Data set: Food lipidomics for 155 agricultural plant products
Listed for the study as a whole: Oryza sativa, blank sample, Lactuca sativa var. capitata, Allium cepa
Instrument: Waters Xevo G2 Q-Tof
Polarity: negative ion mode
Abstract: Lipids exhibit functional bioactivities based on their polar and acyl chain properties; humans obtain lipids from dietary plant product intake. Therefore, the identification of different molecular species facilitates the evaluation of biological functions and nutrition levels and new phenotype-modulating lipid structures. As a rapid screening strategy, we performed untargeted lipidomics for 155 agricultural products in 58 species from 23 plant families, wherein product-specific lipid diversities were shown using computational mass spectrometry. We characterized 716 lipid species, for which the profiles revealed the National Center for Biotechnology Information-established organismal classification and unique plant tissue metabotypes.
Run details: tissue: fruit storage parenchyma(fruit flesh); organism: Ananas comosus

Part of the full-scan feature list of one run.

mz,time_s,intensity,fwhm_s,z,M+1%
835.627,305,3.3e2,4,-,-
142.883,305,2.8e2,4,-,-
199.800,306,4.1e2,2,-,-
1040.703,306,2.9e2,2,-,-
859.614,306,4.4e2,2,-,-
148.053,306,2.2e2,2,-,-
696.471,306,5.9e2,5,-,-
106.039,306,2.3e2,2,-,-
861.644,306,6.2e2,2,-,-
821.570,306,5.2e2,3,-,-
858.631,306,5.1e2,1,-,-
844.650,307,6.4e2,2,-,-
822.573,307,4.5e2,3,-,-
761.627,307,3.7e2,3,-,-
958.631,307,2.7e2,3,-,-
124.052,307,2.0e2,2,-,-
819.587,307,7.0e2,4,-,-
836.616,307,2.1e2,2,-,-
195.812,307,3.0e2,2,-,-
1019.706,307,2.9e2,2,-,-
107.023,307,2.1e2,3,-,-
318.717,308,2.9e2,3,-,-
760.616,308,2.1e2,3,-,-
599.524,308,5.6e2,2,-,-
320.717,308,4.8e2,2,-,-
943.569,308,3.5e2,2,-,-
724.535,308,3.5e2,4,-,-
870.616,308,4.5e2,3,-,-
701.504,308,3.2e2,2,-,-
111.012,308,2.8e2,2,-,-
763.478,308,2.1e2,3,-,-
1324.856,309,5.4e2,2,-,-
834.612,309,5.4e2,2,-,-
820.581,309,4.7e2,1,-,-
199.805,309,4.7e2,2,-,-
1181.774,309,3.1e2,2,-,-
1020.692,309,5.3e2,2,-,-
601.528,309,2.7e2,2,-,-
322.717,309,6.1e2,4,-,-
734.460,309,2.5e2,1,-,-
870.602,310,5.6e2,2,-,-
322.711,310,4.4e2,2,-,-
115.003,310,7.0e2,6,-,-
858.618,310,5.9e2,2,-,-
805.574,310,5.4e2,2,-,-
1019.686,310,5.2e2,1,-,-
101.934,310,3.6e2,2,-,-
845.593,310,5.3e2,3,-,-
848.594,310,2.7e2,3,-,-
804.588,310,5.6e2,3,-,-
611.560,310,3.8e2,3,-,-
121.042,310,2.7e2,4,-,-
136.052,311,3.2e2,3,-,-
124.048,311,2.7e2,2,-,-
872.609,311,6.7e2,3,-,-
124.053,311,3.8e2,2,-,-
109.038,311,7.0e2,3,-,-
318.718,311,4.2e2,1,-,-
874.637,312,4.9e2,1,-,-
696.470,312,4.8e2,2,-,-
831.603,312,3.0e2,3,-,-
144.927,312,2.4e2,2,-,-
846.613,312,5.4e2,2,-,-
771.439,312,2.4e2,4,-,-
804.568,313,6.8e2,3,-,-
845.614,313,5.9e2,2,-,-
858.620,313,4.9e2,1,-,-
698.482,313,3.9e2,2,-,-
670.452,313,3.5e2,2,-,-
159.976,313,3.1e2,3,-,-
324.713,313,2.4e2,2,-,-
675.489,313,2.2e2,4,-,-
870.616,313,6.6e2,3,-,-
848.609,313,3.6e2,3,-,-
182.837,313,3.0e2,2,-,-
835.673,313,1.9e2,2,-,-
1393.847,313,4.0e2,3,1,78
677.924,314,6.1e2,2,-,-
114.998,314,3.8e2,2,-,-
107.025,314,2.9e2,4,-,-
842.586,314,4.4e2,2,1,38
144.922,314,2.8e2,2,-,-
969.529,314,2.8e2,2,-,-
937.533,314,5.4e2,6,-,-
322.713,314,4.8e2,4,-,-
696.458,314,3.5e2,2,-,-
197.805,314,3.0e2,6,-,-
106.041,314,2.5e2,2,-,-
1402.868,314,6.7e2,4,-,-
101.932,314,6.6e2,1,-,-
700.937,314,6.2e2,4,-,-
797.585,314,3.2e2,2,-,-
944.677,314,2.5e2,2,-,-
773.401,314,2.5e2,3,-,-
672.457,315,4.7e2,2,-,-
890.674,315,4.1e2,1,-,-
1403.846,315,3.7e2,3,-,-
701.498,315,2.3e2,2,-,-
299.200,315,4.6e2,3,-,-
678.428,315,3.2e2,2,-,-
